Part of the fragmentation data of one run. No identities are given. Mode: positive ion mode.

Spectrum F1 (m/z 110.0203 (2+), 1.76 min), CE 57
m/z 51.7528;11 52.8230;11 54.4359;12 54.4522;13 54.4811;12 54.9118;13 64.3117;12 72.9376;19 73.0950;12 87.0043;100 96.0096;16 113.9638;30 131.9746;16 151.4357;13 157.5374;12 159.7633;12

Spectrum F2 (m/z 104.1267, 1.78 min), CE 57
m/z 58.0657;22 59.0735;4 60.0814;100

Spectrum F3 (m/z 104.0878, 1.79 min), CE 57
m/z 58.0658;22 59.0735;4 60.0814;100

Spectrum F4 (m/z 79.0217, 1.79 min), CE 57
m/z 61.0112;23 62.0191;7 62.9906;4 63.9983;100 79.0217;96

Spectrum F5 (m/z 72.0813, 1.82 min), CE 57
m/z 53.0392;1 55.0548;17 56.0499;2 57.0579;7 72.0813;100

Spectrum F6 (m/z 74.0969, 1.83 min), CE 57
m/z 56.0502;4 57.0342;1 57.0705;1 74.0969;100

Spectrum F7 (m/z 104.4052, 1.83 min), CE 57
m/z 58.0657;23 59.0735;4 60.0814;100

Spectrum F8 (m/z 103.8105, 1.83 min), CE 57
m/z 58.0657;23 59.0735;4 60.0814;100

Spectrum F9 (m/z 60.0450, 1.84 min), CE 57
m/z 60.0450;100 60.0643;24 60.0814;25

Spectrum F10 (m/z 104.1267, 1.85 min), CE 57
m/z 58.0657;23 59.0735;4 60.0814;100

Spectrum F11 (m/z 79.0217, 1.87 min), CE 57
m/z 61.0112;23 62.0191;8 62.9905;4 63.9983;100 79.0217;92

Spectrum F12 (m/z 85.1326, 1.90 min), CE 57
m/z 57.0536;56 62.0879;59 63.0156;47 68.0501;100

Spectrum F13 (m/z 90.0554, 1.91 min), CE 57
m/z 56.4343;26 63.2856;20 72.0815;72 72.6666;26 90.0556;100

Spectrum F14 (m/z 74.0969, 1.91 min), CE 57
m/z 56.0502;3 57.0340;1 57.0707;1 74.0970;100

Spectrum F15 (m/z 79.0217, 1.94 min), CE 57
m/z 61.0112;22 62.0190;7 62.9905;4 63.9983;100 79.0217;93

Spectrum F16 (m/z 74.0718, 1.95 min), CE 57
m/z 57.0453;100 74.0718;36

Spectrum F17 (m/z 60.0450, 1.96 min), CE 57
m/z 54.9459;1 60.0450;100

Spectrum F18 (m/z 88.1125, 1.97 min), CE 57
m/z 53.0394;4 70.0657;43 71.0497;3 88.1125;100

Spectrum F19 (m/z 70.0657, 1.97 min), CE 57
m/z 68.0500;2 70.0657;100

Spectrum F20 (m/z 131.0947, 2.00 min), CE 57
m/z 70.0657;43 71.0690;100 72.0528;3 113.0910;13

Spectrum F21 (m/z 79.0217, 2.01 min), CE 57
m/z 61.0112;23 62.0190;7 62.9905;4 63.9983;100 79.0217;93

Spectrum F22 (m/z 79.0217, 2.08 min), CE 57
m/z 61.0112;23 62.0191;6 62.9905;4 63.9983;100 79.0217;97

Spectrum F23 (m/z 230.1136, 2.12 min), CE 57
m/z 56.0501;15 68.0499;3 70.0657;12 71.0690;5 74.0606;38 84.0449;70 85.0400;3 111.0556;10 112.0762;4 139.0864;5 140.0707;23 141.0659;7 167.0818;13 169.0611;25 185.0925;10 195.0769;19 213.0872;100 230.1133;9

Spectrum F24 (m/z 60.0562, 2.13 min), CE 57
m/z 60.0451;14 60.0562;100 60.0641;17

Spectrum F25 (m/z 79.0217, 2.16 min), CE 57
m/z 61.0112;23 62.0191;7 62.9905;4 63.9983;100 79.0217;96

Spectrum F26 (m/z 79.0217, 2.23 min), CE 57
m/z 61.0113;24 62.0191;7 62.9905;4 63.9983;100 79.0217;98

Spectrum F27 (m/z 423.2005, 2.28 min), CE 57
m/z 324.1319;2 423.2004;100

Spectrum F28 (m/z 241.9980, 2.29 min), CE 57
m/z 71.0608;1 84.0812;2 98.0605;1 99.0555;2 127.0505;1 155.0815;1 155.1177;1 183.1135;2 241.9981;100

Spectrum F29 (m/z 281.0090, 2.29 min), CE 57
m/z 70.2540;1 137.9539;1 281.0089;100

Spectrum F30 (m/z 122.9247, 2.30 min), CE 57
m/z 57.0333;48 73.0358;50 80.0499;100

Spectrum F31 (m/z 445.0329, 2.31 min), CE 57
m/z 241.9982;100

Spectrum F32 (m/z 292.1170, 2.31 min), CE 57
m/z 122.9244;6 169.0670;3 208.0139;100 272.1751;3 292.1173;93

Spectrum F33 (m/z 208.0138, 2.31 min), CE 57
m/z 64.9215;2 121.0843;4 208.0138;100

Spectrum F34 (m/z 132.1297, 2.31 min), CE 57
m/z 86.0969;100

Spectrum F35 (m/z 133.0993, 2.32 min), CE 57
m/z 86.0969;23 87.1002;100

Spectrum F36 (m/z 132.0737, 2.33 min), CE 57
m/z 86.0969;100

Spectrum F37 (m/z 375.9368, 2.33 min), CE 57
m/z 122.9253;3 208.0139;100

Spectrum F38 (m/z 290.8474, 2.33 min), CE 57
m/z 119.2063;2 122.9248;100 206.8861;14

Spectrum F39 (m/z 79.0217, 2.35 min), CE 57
m/z 61.0113;23 62.0191;7 62.9906;4 63.9983;100 79.0217;96

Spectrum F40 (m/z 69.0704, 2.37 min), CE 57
m/z 53.0028;44 66.6085;28 67.0550;25 69.0704;100

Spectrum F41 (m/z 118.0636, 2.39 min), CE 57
m/z 58.0657;100 59.0736;46

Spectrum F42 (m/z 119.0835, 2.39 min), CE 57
m/z 58.0657;71 59.0691;100 59.0735;34 60.0769;57

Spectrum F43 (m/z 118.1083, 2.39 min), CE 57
m/z 58.0657;100 59.0735;49

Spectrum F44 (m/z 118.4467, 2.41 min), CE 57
m/z 58.0657;100 59.0735;47

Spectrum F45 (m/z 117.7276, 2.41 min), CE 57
m/z 58.0657;100 59.0736;47

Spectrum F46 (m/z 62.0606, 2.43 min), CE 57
m/z 51.6399;3 57.6298;3 62.0606;100

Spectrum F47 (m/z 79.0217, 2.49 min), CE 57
m/z 61.0113;22 62.0191;7 62.9905;4 63.9983;100 79.0217;97

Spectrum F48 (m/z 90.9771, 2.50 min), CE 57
m/z 62.9825;98 65.0390;100 90.9774;87

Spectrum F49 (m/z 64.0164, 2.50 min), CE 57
m/z 51.7613;100

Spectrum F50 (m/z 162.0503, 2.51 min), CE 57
m/z 60.0815;1 153.8626;1 162.0503;100

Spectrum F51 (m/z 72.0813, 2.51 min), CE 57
m/z 53.0392;5 55.0548;100 56.0501;12 57.0579;48 72.0813;64

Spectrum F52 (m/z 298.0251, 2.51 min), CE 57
m/z 162.0503;100

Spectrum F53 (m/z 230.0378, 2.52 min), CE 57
m/z 162.0503;100

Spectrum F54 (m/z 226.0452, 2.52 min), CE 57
m/z 90.9768;1 110.0716;1 226.0452;100

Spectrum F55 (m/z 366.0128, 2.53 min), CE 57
m/z 162.0502;100 230.0374;4 298.0247;11

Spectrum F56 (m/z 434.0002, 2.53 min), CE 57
m/z 70.0656;2 162.0504;100 230.0375;7 298.0248;17

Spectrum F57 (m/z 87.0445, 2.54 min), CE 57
m/z 69.0341;2 69.0534;1 70.0374;11 70.0739;1 87.0445;100

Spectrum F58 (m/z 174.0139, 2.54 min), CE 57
m/z 70.0657;9 114.0555;5 146.0602;3 174.0140;100

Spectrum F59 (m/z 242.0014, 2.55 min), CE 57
m/z 90.9770;2 174.0139;100 174.0491;6 192.0245;2 195.9961;2 242.0020;3

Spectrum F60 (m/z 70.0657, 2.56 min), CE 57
m/z 68.0501;2 70.0657;100

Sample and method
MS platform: Thermo Q Exactive HF hybrid Orbitrap
Medium: Brain Heart Infusion
Treatment: Alprazolam
Dose: 20 µM
Material: bacterial growth medium
Run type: medium control
Run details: sample source: bacterial growth media
Title: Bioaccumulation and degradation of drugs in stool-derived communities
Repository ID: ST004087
